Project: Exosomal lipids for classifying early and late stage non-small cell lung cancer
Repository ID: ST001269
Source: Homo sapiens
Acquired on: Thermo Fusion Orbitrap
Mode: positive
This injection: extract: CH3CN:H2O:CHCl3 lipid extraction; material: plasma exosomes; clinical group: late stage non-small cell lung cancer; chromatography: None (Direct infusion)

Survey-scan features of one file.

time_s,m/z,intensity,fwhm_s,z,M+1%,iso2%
101,514.875,2.3e5,22,-,-,-
101,650.850,2.1e5,22,-,-,-
101,242.925,2.1e5,27,-,-,-
101,770.851,2.0e5,27,-,-,-
101,718.837,1.7e5,27,-,-,-
101,838.838,1.5e5,27,-,-,-
101,378.900,1.4e5,22,-,-,-
101,640.821,9.7e4,22,-,-,-
101,558.857,8.7e4,32,-,-,-
101,708.809,8.5e4,22,-,-,-
101,608.877,7.8e4,27,-,-,-
106,823.485,8.6e4,54,-,-,-
112,701.410,5.1e5,113,1,41,11
112,376.298,3.9e5,113,1,27,-
112,424.282,2.4e5,113,1,20,-
112,689.585,9.0e4,70,-,-,-
112,745.647,8.5e4,102,-,-,-
112,919.715,7.8e4,102,-,-,-
117,895.715,2.2e5,113,-,-,-
117,353.209,1.9e5,65,-,-,-
117,893.700,1.2e5,113,-,-,-
117,675.569,1.2e5,113,1,48,-
117,731.632,7.6e4,102,-,-,-
123,340.394,8.7e5,59,1,24,-
123,312.362,1.1e5,59,-,-,-
123,396.456,9.4e4,54,-,-,-
128,368.425,6.1e6,65,1,27,3
128,195.123,2.9e6,43,1,7,-
128,239.149,1.1e6,48,1,11,-
128,874.786,8.3e5,43,-,-,-
128,256.175,6.7e5,48,1,11,-
128,217.105,4.2e5,32,-,-,-
128,372.347,3.1e5,65,1,23,-
128,212.149,2.4e5,32,-,-,-
128,610.577,1.6e5,48,-,-,-
128,284.331,1.4e5,65,-,-,-
133,388.254,3.5e6,38,1,18,-
133,344.228,2.8e6,43,1,13,-
133,432.280,2.7e6,43,1,21,-
133,476.307,2.0e6,43,1,20,-
133,300.202,1.4e6,43,1,10,-
133,327.201,1.1e6,43,1,14,-
133,681.420,7.4e5,32,1,51,33
133,516.302,6.4e5,27,1,22,-
133,371.228,6.2e5,38,1,19,-
133,560.328,6.1e5,32,-,-,-
133,272.258,6.0e5,32,-,-,-
133,400.378,5.8e5,48,1,21,-
133,472.275,5.8e5,32,1,20,-
133,548.504,5.7e5,27,1,37,-
133,343.296,5.5e5,32,-,-,-
133,428.249,4.8e5,32,-,-,-
133,283.175,4.4e5,43,-,-,-
133,638.608,4.4e5,43,1,47,-
133,604.354,4.0e5,32,1,31,-
133,666.640,3.6e5,48,1,49,-
133,404.329,3.3e5,27,-,-,-
133,300.290,3.3e5,32,-,-,-
133,902.817,3.2e5,43,-,-,-
133,303.116,3.1e5,27,-,-,-
133,384.223,2.9e5,32,-,-,-
133,594.161,2.9e5,27,-,-,-
133,336.326,2.4e5,27,-,-,-
133,371.327,2.3e5,27,-,-,-
133,240.232,2.2e5,27,-,-,-
133,386.238,2.1e5,43,-,-,-
133,430.265,1.9e5,38,-,-,-
133,614.484,1.8e5,167,-,-,-
133,183.009,1.8e5,22,-,-,-
133,398.374,1.7e5,27,-,-,-
133,474.291,1.7e5,32,-,-,-
133,712.681,1.7e5,22,-,-,-
133,365.277,1.6e5,22,-,-,-
133,579.518,1.6e5,22,-,-,-
133,745.468,1.6e5,32,-,-,-
133,518.317,1.4e5,38,-,-,-
133,652.500,1.3e5,32,-,-,-
133,399.358,1.3e5,32,-,-,-
133,664.624,1.2e5,27,-,-,-
133,696.526,1.2e5,32,-,-,-
133,185.006,1.2e5,22,-,-,-
133,582.458,1.1e5,38,-,-,-
133,411.222,1.1e5,32,-,-,-
133,284.295,1.1e5,27,-,-,-
133,319.090,1.1e5,22,-,-,-
133,703.600,1.1e5,108,1,59,-
133,400.167,1.1e5,65,-,-,-
133,323.170,1.1e5,27,-,-,-
133,342.212,1.0e5,38,-,-,-
133,608.473,1.0e5,38,-,-,-
133,200.237,1.0e5,38,-,-,-
133,564.447,1.0e5,38,-,-,-
133,256.263,9.9e4,27,-,-,-
133,340.197,9.4e4,43,-,-,-
133,723.486,9.1e4,22,-,-,-
133,905.757,8.8e4,81,-,-,-
133,436.413,8.0e4,81,-,-,-
133,661.553,7.7e4,102,-,-,-
133,759.221,7.6e4,70,-,-,-
133,261.131,7.3e4,32,-,-,-
